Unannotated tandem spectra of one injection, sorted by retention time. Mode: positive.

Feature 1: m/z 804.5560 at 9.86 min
99.0793 | 3
115.0723 | 4
117.0886 | 12
157.1008 | 4
157.1196 | 6
175.1291 | 11
186.1206 | 6
226.9460 | 4
233.1701 | 5
313.1916 | 5
331.2018 | 4
389.2414 | 12
390.2511 | 3
429.2737 | 3
445.2689 | 4
447.2824 | 17
448.2859 | 4
487.3142 | 3
505.3214 | 15
506.3273 | 3
563.3627 | 12
564.3698 | 4
621.4034 | 12
622.4088 | 5
679.4456 | 13
737.4875 | 8
738.4774 | 3
778.0201 | 3
795.5334 | 5
800.5190 | 32
800.8499 | 5
801.0226 | 100
801.1793 | 3
801.5251 | 68
802.0251 | 25
802.5218 | 7

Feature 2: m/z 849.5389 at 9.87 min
814.5383 | 6
815.0405 | 7
815.5439 | 100
816.0466 | 83
816.5488 | 48
817.0493 | 21
817.5471 | 5
845.5610 | 3
846.0686 | 3

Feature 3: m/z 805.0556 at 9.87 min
99.0789 | 6
115.0738 | 4
117.0885 | 15
157.1001 | 6
157.1203 | 6
175.1295 | 9
186.1213 | 4
226.9475 | 7
233.1728 | 5
313.1945 | 4
331.2046 | 6
389.2437 | 15
390.2470 | 3
447.2823 | 18
448.2886 | 5
503.3055 | 4
505.3238 | 19
506.3262 | 5
563.3658 | 14
564.3647 | 6
619.3852 | 4
621.4070 | 16
622.4089 | 8
679.4462 | 11
680.4489 | 5
737.4824 | 12
738.4940 | 5
785.8337 | 4
795.5292 | 11
801.0208 | 49
801.1833 | 4
801.5243 | 100
801.8474 | 3
802.0275 | 43
802.1633 | 4
802.5277 | 15

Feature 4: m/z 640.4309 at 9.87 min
158.9604 | 2
173.1484 | 1
226.9427 | 1
243.9365 | 1
325.1953 | 1
326.1902 | 1
330.8786 | 1
348.8904 | 2
362.8542 | 1
365.1282 | 2
390.8419 | 2
391.8431 | 1
430.8427 | 2
437.2556 | 1
458.8350 | 1
573.2264 | 1
614.7375 | 3
615.0665 | 2
615.4018 | 2
619.7420 | 1
637.4188 | 3
638.4022 | 2
638.7372 | 14
638.9053 | 1
640.4332 | 100

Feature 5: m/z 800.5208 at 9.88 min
87.0445 | 2
115.0735 | 3
117.0885 | 4
157.0991 | 2
175.1290 | 3
186.1199 | 2
200.1192 | 1
226.9491 | 2
233.1692 | 2
313.1902 | 1
331.1996 | 1
371.2327 | 1
387.2229 | 1
389.2421 | 4
445.2603 | 1
447.2845 | 4
448.2914 | 1
505.3242 | 5
506.3247 | 1
563.3644 | 3
564.3673 | 1
619.3918 | 1
621.4036 | 3
622.4069 | 1
677.4257 | 1
679.4469 | 3
680.4475 | 1
737.4846 | 3
738.4910 | 1
777.5116 | 1
796.5339 | 1
796.8193 | 2
797.1500 | 2
797.4905 | 2
797.8288 | 2
800.5203 | 100

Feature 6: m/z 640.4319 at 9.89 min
81.0304 | 1
158.9619 | 2
163.0310 | 1
226.9457 | 2
298.9968 | 1
322.8682 | 1
325.1953 | 2
330.8792 | 1
337.0951 | 1
365.1286 | 1
390.8488 | 1
437.2552 | 1
458.8336 | 2
615.0662 | 2
637.4075 | 1
638.4116 | 3
638.7416 | 6
640.4324 | 100

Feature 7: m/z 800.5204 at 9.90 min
87.0426 | 1
115.0752 | 1
117.0893 | 2
157.0987 | 1
157.1213 | 1
175.1279 | 2
186.1197 | 2
226.9483 | 2
313.1929 | 1
331.2025 | 1
371.2318 | 1
389.2384 | 2
447.2836 | 3
475.2758 | 1
505.3206 | 3
563.3685 | 2
564.3614 | 1
621.4041 | 2
679.4466 | 2
680.4457 | 1
737.4932 | 1
777.5227 | 2
778.0173 | 2
778.5357 | 1
795.5285 | 1
796.5258 | 1
796.8218 | 2
797.0373 | 1
797.1573 | 2
797.4832 | 2
798.4954 | 1
798.8384 | 1
800.5220 | 100

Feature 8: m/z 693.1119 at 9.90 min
158.9604 | 13
216.9168 | 16
226.9466 | 33
352.8921 | 6
438.2802 | 4
623.3781 | 5
625.4079 | 15
626.4073 | 10
679.4406 | 7
689.4175 | 6
689.9353 | 7
690.0892 | 4
690.1816 | 8
690.3993 | 4
690.4495 | 10
690.6990 | 4
690.9493 | 6
691.1178 | 4
691.4124 | 7
691.4694 | 13
693.1169 | 100

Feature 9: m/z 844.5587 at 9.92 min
117.0911 | 1
157.1038 | 1
175.1290 | 1
186.1224 | 1
215.1477 | 1
226.9430 | 1
233.1682 | 1
313.1926 | 1
331.1999 | 1
389.2452 | 1
447.2787 | 1
505.3193 | 1
563.3623 | 1
621.4009 | 1
622.4037 | 1
679.4401 | 1
737.4938 | 1
815.0415 | 2
815.5449 | 16
816.0486 | 10
816.5433 | 4
817.0385 | 1
819.5018 | 1
819.8492 | 1
820.1928 | 1
840.5485 | 1
840.8412 | 1
841.1740 | 2
841.3611 | 1
841.5158 | 1
841.8452 | 1
842.5073 | 1
842.8710 | 1
844.5640 | 100

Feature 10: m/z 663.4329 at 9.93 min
158.9611 | 6
226.9487 | 14
252.8736 | 6
320.8570 | 7
447.2854 | 3
642.9141 | 5
643.4141 | 4
660.4047 | 4
661.3940 | 9
661.4292 | 9
661.8837 | 5
663.4363 | 100

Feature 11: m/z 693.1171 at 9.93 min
158.9613 | 12
216.9181 | 23
226.9467 | 34
321.2325 | 5
352.8920 | 11
362.9075 | 5
625.4032 | 22
626.4023 | 6
649.0844 | 6
655.8333 | 8
678.9399 | 6
689.5173 | 5
689.6682 | 8
689.7537 | 11
689.9221 | 13
690.1803 | 9
690.4543 | 13
690.9645 | 6
691.0581 | 6
691.3942 | 9
691.4732 | 11
693.1149 | 100

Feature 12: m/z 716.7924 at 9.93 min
158.9605 | 14
226.9488 | 23
232.9010 | 10
242.9198 | 8
348.8947 | 9
362.9214 | 7
399.2015 | 8
420.8441 | 8
466.8493 | 13
490.8040 | 7
534.8395 | 8
558.7888 | 7
679.4318 | 7
692.7817 | 26
693.1107 | 28
693.4437 | 20
695.0954 | 11
695.4310 | 9
713.1172 | 6
713.4711 | 21
713.9793 | 24
714.4675 | 9
714.5625 | 6
714.8086 | 7
714.9575 | 7
716.7850 | 100

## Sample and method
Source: Homo sapiens
Instrument: impact
Clinical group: healthy
Material: feces
Method: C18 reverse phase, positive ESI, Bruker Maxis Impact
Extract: methanol-water (1:1)
Data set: SEED Grants - - Fecal
